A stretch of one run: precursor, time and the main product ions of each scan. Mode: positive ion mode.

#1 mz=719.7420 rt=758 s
636.3493 999
639.0204 752
637.3524 463
640.3062 443
673.2406 424
647.4868 405
636.0266 365
386.1161 359
701.2253 354
594.3031 346
703.2133 311
637.0168 307
594.9594 297
396.9293 296
581.2407 290
397.1167 273
701.6492 270
551.2153 263
699.6971 260
683.3655 254
422.1814 244
656.0532 242

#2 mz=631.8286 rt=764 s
549.1030 999
601.1715 802
551.0717 401
479.0895 380
549.9800 331
550.1876 243
477.0559 136
615.2316 128
425.2661 105
551.3796 97
615.4044 91
616.3970 85
612.2703 79
563.6247 77
597.2645 74
498.9147 68
602.1556 65
483.0024 63
477.9987 60
573.2096 59
319.1656 57
385.9610 56

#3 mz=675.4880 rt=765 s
646.3190 999
617.3983 374
657.3861 225
647.2895 175
453.1758 139
656.4368 138
628.1189 115
639.2167 91
631.2879 83
474.0327 81
639.6188 81
593.2065 80
477.3666 80
590.6156 76
618.4537 75
638.1234 70
349.9312 68
548.3228 65
603.3153 64
673.2097 63
454.0103 62
648.2957 62

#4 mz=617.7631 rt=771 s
600.2997 999
599.2961 908
361.1206 732
599.0916 575
589.2985 500
313.1443 450
581.2642 450
459.0879 442
443.1545 422
472.9510 420
535.0557 417
471.1015 403
537.2264 375
573.3658 310
601.2930 308
571.1818 291
339.0949 286
538.3345 279
306.9660 279
445.1242 270
598.1592 265
553.3224 259

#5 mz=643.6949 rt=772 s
563.0560 999
494.1743 636
561.1225 602
596.4283 573
633.1783 523
625.2301 514
220.9906 514
428.9282 507
460.8985 499
455.2113 499
477.1783 498
447.2116 480
606.1066 415
597.1816 364
624.3585 359
339.1347 353
442.9905 341
408.9993 322
388.9909 313
582.4083 310
627.1475 310
608.3971 304

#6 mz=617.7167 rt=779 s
537.1658 999
599.2474 741
491.1170 622
601.2079 617
535.1451 470
600.2524 375
598.3726 365
536.0138 332
336.8343 321
583.2902 311
348.8848 303
337.1522 293
582.1132 288
445.1321 277
507.1647 259
491.9283 241
343.1154 234
232.9937 220
252.8343 220
564.0859 216
557.1584 199
444.1156 197

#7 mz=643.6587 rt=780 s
325.1600 999
627.2159 666
598.8970 560
326.1118 478
489.1821 469
387.0090 447
624.4601 429
582.1818 371
541.3034 353
481.0321 352
516.1166 330
562.0809 325
414.9596 324
600.3195 314
487.1612 312
488.9594 309
390.0853 296
577.1166 284
498.1172 276
563.2123 272
589.2721 271
583.3216 263

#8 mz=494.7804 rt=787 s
270.2025 999
477.1295 926
271.1661 633
478.2173 586
298.1415 382
476.8541 346
449.1907 235
433.1165 228
242.2332 222
476.3344 188
268.0844 171
201.8031 163
232.9905 152
411.8344 150
307.2104 149
366.9225 149
448.2719 138
196.9280 136
479.1152 135
160.9593 128
437.1871 124
477.3523 98

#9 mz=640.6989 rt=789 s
283.1313 999
623.3708 240
623.0143 175
553.0218 155
596.4523 152
554.9592 137
284.1629 130
621.5069 120
322.9871 115
624.2597 95
527.2721 92
576.2484 85
596.9347 81
634.1470 78
285.9026 77
565.2142 74
382.8804 72
235.8109 68
285.0554 68
603.3489 65
559.2045 60
471.2096 57

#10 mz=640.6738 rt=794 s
283.0861 999
279.0843 256
473.4595 246
604.2404 237
471.0544 199
526.0900 184
539.2096 179
382.9992 175
558.1685 166
563.4431 164
624.2687 160
623.2010 149
367.9281 142
487.0286 139
285.8966 128
380.8968 113
481.4907 112
462.9589 108
559.1469 108
557.3984 100
431.0531 93
483.1468 92

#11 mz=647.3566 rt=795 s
441.1161 999
645.4818 720
591.3438 599
442.0470 461
592.1643 310
564.0391 295
346.9479 284
565.1309 280
234.9274 271
384.9169 229
485.1471 202
603.3872 199
566.3763 197
574.3912 194
629.2850 190
329.8445 172
535.1335 171
573.3967 171
536.1025 163
583.0264 152
602.3662 152
567.1147 147

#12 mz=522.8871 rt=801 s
298.2073 999
270.1544 733
299.2317 140
271.2417 83
271.0126 37
296.0788 24
377.0848 22
503.3094 21
300.1472 21

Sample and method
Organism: Fungi
Mass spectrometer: amaZon X
Preparation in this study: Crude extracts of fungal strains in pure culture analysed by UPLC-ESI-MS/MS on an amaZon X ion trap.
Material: crude extract of pure fungal culture
Setting: root endosphere isolate
Method: UPLC-ESI-MS/MS, amaZon X
Study: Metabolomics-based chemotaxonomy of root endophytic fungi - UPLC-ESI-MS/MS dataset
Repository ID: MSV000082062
